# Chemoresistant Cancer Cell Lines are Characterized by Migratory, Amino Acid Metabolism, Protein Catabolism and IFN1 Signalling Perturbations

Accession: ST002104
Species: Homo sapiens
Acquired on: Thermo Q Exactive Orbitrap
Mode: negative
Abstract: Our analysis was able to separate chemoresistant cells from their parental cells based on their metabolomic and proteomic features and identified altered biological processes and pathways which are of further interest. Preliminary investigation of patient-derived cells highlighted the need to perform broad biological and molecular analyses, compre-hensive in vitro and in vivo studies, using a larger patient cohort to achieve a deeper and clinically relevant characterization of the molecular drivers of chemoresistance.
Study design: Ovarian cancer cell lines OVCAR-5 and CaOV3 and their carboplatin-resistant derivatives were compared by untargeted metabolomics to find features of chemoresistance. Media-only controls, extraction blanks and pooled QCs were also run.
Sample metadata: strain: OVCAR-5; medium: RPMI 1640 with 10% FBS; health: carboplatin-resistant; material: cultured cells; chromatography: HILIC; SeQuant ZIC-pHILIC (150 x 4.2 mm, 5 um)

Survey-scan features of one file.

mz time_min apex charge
205.7997 30.77 3.1e5 -
100.9853 30.78 5.1e5 -
205.8579 30.78 3.2e5 -
312.6970 30.78 2.7e5 -
203.8597 30.78 2.6e5 -
224.8016 30.86 2.3e5 -
410.6285 30.95 3.0e5 -
205.8058 30.95 3.0e5 -
203.8082 30.95 2.3e5 -
292.8009 30.98 2.8e5 -
205.8673 30.99 4.4e5 -
312.6990 30.99 2.7e5 -
203.8029 30.99 2.7e5 -
203.8692 31.04 4.0e5 -
205.8578 31.07 2.8e5 -
741.5019 31.08 2.5e5 -
205.8640 31.13 2.9e5 -
171.8711 31.21 2.4e5 -
205.8578 31.25 2.7e5 -
205.8479 31.30 4.4e5 -
203.8081 31.33 2.6e5 -
294.8185 31.33 2.5e5 -
205.8578 31.40 2.6e5 -
322.7726 31.40 2.4e5 -
94.9803 31.45 4.1e5 -
294.7992 31.45 4.0e5 -
203.8685 31.50 5.1e5 -
203.8025 31.53 2.8e5 -
496.5889 31.56 2.5e5 -
205.8479 31.65 4.2e5 -
89.0242 31.74 1.6e6 -
203.8185 31.74 3.1e5 -
